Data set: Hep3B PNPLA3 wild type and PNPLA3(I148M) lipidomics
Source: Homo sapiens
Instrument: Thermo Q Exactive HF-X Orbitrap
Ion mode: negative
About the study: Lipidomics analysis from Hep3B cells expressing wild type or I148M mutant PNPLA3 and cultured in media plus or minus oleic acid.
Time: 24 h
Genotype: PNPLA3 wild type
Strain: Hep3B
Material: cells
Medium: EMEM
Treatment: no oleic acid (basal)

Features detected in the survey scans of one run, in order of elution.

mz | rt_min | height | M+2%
364.8791 | 21.66 | 4.4e4 | -
597.5460 | 21.66 | 4.0e4 | -
504.9361 | 21.68 | 3.4e5 | -
656.8848 | 21.68 | 2.2e5 | -
695.6548 | 21.68 | 7.3e4 | -
410.9512 | 21.68 | 6.6e4 | -
569.5145 | 21.68 | 6.0e4 | -
273.9803 | 21.68 | 5.5e4 | -
469.9128 | 21.68 | 5.1e4 | -
352.9878 | 21.68 | 5.0e4 | -
248.9266 | 21.68 | 4.9e4 | -
738.5824 | 21.68 | 4.5e4 | -
668.6263 | 21.69 | 4.5e4 | -
532.9423 | 21.69 | 3.8e4 | -
435.8937 | 21.71 | 6.5e4 | -
376.9035 | 21.71 | 6.2e4 | -
300.9018 | 21.72 | 3.8e4 | -
907.7970 | 21.74 | 1.3e5 | -
362.9410 | 21.75 | 8.3e4 | -
404.9291 | 21.77 | 5.1e4 | -
706.7163 | 21.81 | 6.3e4 | -
539.5048 | 21.81 | 6.0e4 | -
580.5751 | 21.81 | 5.3e4 | -
371.9008 | 21.81 | 4.6e4 | -
973.8438 | 21.81 | 4.3e4 | -
509.4936 | 21.82 | 2.9e5 | 8
565.5563 | 21.82 | 1.8e5 | -
484.9998 | 21.82 | 1.8e5 | -
241.9959 | 21.82 | 1.4e5 | -
607.6034 | 21.82 | 9.5e4 | -
498.1531 | 21.82 | 8.0e4 | -
678.6846 | 21.82 | 7.6e4 | -
398.3719 | 21.82 | 5.5e4 | -
594.5909 | 21.82 | 5.1e4 | -
947.8277 | 21.82 | 4.6e4 | -
767.7499 | 21.82 | 4.1e4 | -
739.7185 | 21.82 | 4.0e4 | -
481.4625 | 21.84 | 3.3e5 | -
311.1686 | 21.84 | 1.9e5 | -
411.3842 | 21.84 | 1.3e5 | -
538.5283 | 21.84 | 8.4e4 | -
524.5126 | 21.84 | 8.0e4 | -
455.4104 | 21.84 | 7.9e4 | -
333.9378 | 21.84 | 6.9e4 | -
308.9159 | 21.84 | 6.3e4 | -
242.9945 | 21.84 | 5.7e4 | -
383.3530 | 21.84 | 5.6e4 | -
803.8225 | 21.84 | 5.0e4 | -
817.8380 | 21.84 | 3.7e4 | -
495.4781 | 21.85 | 2.5e5 | -
691.6970 | 21.85 | 1.4e5 | -
579.5721 | 21.85 | 1.2e5 | -
705.7129 | 21.85 | 1.2e5 | -
552.5440 | 21.85 | 6.8e4 | -
761.7753 | 21.85 | 6.7e4 | -
460.9428 | 21.85 | 5.8e4 | -
624.8678 | 21.85 | 4.2e4 | -
467.4467 | 21.87 | 3.1e5 | -
439.4154 | 21.87 | 2.6e5 | -
402.9844 | 21.87 | 1.9e5 | -
677.6815 | 21.87 | 1.4e5 | -
733.7445 | 21.87 | 8.8e4 | -
559.4397 | 21.87 | 7.2e4 | -
531.4082 | 21.87 | 6.1e4 | -
673.4810 | 21.87 | 4.3e4 | -
1123.9348 | 21.87 | 4.1e4 | -
615.5023 | 21.87 | 4.0e4 | -
334.9971 | 21.88 | 2.0e5 | -
747.7590 | 21.88 | 5.5e4 | -
789.8060 | 21.88 | 5.5e4 | -
775.7912 | 21.88 | 5.1e4 | -
845.8690 | 21.88 | 3.9e4 | -
1097.9193 | 21.88 | 3.8e4 | -
719.7283 | 21.90 | 9.7e4 | -
773.6427 | 21.90 | 5.8e4 | -
587.4712 | 21.90 | 4.7e4 | -
240.9284 | 21.90 | 3.9e4 | -
1013.8758 | 21.91 | 1.0e5 | -
511.4731 | 21.91 | 6.7e4 | -
265.9505 | 21.91 | 4.3e4 | -
442.8938 | 21.93 | 1.3e5 | -
458.8678 | 21.93 | 4.0e4 | -
247.8196 | 21.94 | 5.4e4 | -
392.9560 | 21.94 | 5.1e4 | -
650.8675 | 21.94 | 4.2e4 | -
203.9284 | 21.94 | 4.1e4 | -
580.8661 | 21.94 | 3.8e4 | -
286.0267 | 21.96 | 1.4e5 | -
536.8838 | 21.97 | 1.8e5 | -
367.9604 | 21.97 | 4.9e4 | -
444.8911 | 21.97 | 4.2e4 | -
504.9362 | 21.99 | 2.9e5 | -
274.9766 | 21.99 | 2.5e5 | -
248.9450 | 21.99 | 1.7e5 | -
248.9480 | 21.99 | 1.3e5 | -
572.9242 | 21.99 | 8.4e4 | -
229.9055 | 21.99 | 6.0e4 | -
250.1087 | 21.99 | 5.9e4 | -
376.9033 | 21.99 | 5.1e4 | -
407.1686 | 21.99 | 5.0e4 | -
364.8792 | 21.99 | 4.6e4 | -
248.8888 | 22.00 | 1.4e5 | -
296.8928 | 22.00 | 8.9e4 | -
410.9513 | 22.00 | 7.2e4 | -
430.0690 | 22.00 | 6.5e4 | -
348.9539 | 22.00 | 5.9e4 | -
248.9796 | 22.00 | 5.3e4 | -
469.9127 | 22.00 | 4.9e4 | -
248.9275 | 22.00 | 4.3e4 | -
696.6576 | 22.00 | 3.9e4 | -
546.9263 | 22.02 | 4.7e4 | -
352.9877 | 22.02 | 4.6e4 | -
248.9362 | 22.03 | 5.4e4 | -
227.9814 | 22.03 | 4.9e4 | -
280.8982 | 22.05 | 5.4e4 | -
640.9114 | 22.05 | 5.3e4 | -
214.3992 | 22.09 | 5.2e4 | -
299.9796 | 22.11 | 3.8e4 | -
248.8918 | 22.12 | 6.9e4 | -
723.6264 | 22.15 | 3.8e4 | -
473.2823 | 22.17 | 4.8e4 | -
777.6340 | 22.18 | 5.5e4 | -
797.6025 | 22.20 | 3.8e5 | 14
859.5873 | 22.20 | 1.7e5 | -
843.5923 | 22.20 | 6.7e4 | -
844.5953 | 22.20 | 6.4e4 | -
1096.8557 | 22.20 | 3.7e4 | -
794.6325 | 22.21 | 9.0e4 | -
769.5705 | 22.21 | 6.6e4 | -
811.5819 | 22.21 | 4.3e4 | -
716.6163 | 22.21 | 4.1e4 | -
249.0356 | 22.26 | 8.8e4 | -
789.8067 | 22.26 | 5.4e4 | -
803.8224 | 22.26 | 4.1e4 | -
817.8378 | 22.26 | 3.9e4 | -
204.9699 | 22.27 | 9.8e4 | -
582.8802 | 22.29 | 5.6e4 | -
742.9222 | 22.29 | 5.1e4 | -
674.9343 | 22.30 | 7.0e4 | -
646.8562 | 22.30 | 6.4e4 | -
214.3959 | 22.35 | 6.4e4 | -
482.3357 | 22.35 | 4.0e4 | -
248.8883 | 22.38 | 1.1e5 | -
578.8686 | 22.38 | 7.8e4 | -
274.0876 | 22.39 | 3.8e4 | -
606.9469 | 22.41 | 9.8e4 | -
295.9512 | 22.41 | 5.3e4 | -
510.8812 | 22.42 | 1.0e5 | -
249.0327 | 22.42 | 1.0e5 | -
248.8903 | 22.42 | 7.0e4 | -
273.9804 | 22.42 | 5.2e4 | -
537.9009 | 22.42 | 4.0e4 | -
248.9724 | 22.44 | 3.8e5 | -
371.9009 | 22.44 | 4.1e4 | -
596.9182 | 22.44 | 3.7e4 | -
297.0588 | 22.47 | 4.6e4 | -
214.3985 | 22.54 | 5.6e4 | -
714.8441 | 22.54 | 4.6e4 | -
637.5900 | 22.59 | 4.7e4 | -
229.1079 | 22.65 | 3.8e4 | -
761.6042 | 22.69 | 6.4e4 | -
609.5581 | 22.77 | 1.5e5 | -
748.6190 | 22.77 | 8.3e4 | -
277.1445 | 22.78 | 4.5e4 | -
740.8471 | 22.80 | 3.9e4 | -
581.5275 | 22.81 | 1.4e5 | -
481.3321 | 22.81 | 8.9e4 | -
525.4705 | 22.81 | 5.1e4 | -
453.9256 | 22.83 | 3.8e4 | -
214.4005 | 22.95 | 4.8e4 | -
214.3966 | 23.09 | 6.1e4 | -
703.5902 | 23.09 | 5.2e4 | -
709.6462 | 23.14 | 2.7e5 | -
795.5875 | 23.14 | 4.7e4 | -
795.6342 | 23.15 | 4.7e4 | -
812.5852 | 23.15 | 4.1e4 | -
841.6269 | 23.21 | 4.1e4 | -
471.3870 | 23.23 | 4.1e4 | -
778.6372 | 23.24 | 5.7e4 | -
659.4539 | 23.24 | 3.9e4 | -
696.6578 | 23.28 | 3.8e4 | -
732.6248 | 23.31 | 5.6e4 | -
469.4259 | 23.32 | 4.6e4 | -
250.1088 | 23.32 | 3.9e4 | -
701.5839 | 23.34 | 3.3e5 | -
369.3373 | 23.34 | 5.1e4 | -
425.3999 | 23.35 | 2.1e5 | -
713.6201 | 23.35 | 1.8e5 | -
483.4417 | 23.35 | 9.8e4 | -
808.8341 | 23.35 | 4.2e4 | -
453.4312 | 23.37 | 3.2e5 | -
397.3685 | 23.37 | 1.7e5 | -
440.4188 | 23.37 | 8.9e4 | -
471.4040 | 23.37 | 6.7e4 | -
541.4643 | 23.37 | 5.9e4 | -
329.2331 | 23.37 | 5.0e4 | -
691.6970 | 23.37 | 4.9e4 | -
569.4952 | 23.37 | 4.7e4 | -
242.9944 | 23.37 | 4.3e4 | -
204.0409 | 23.37 | 4.0e4 | -
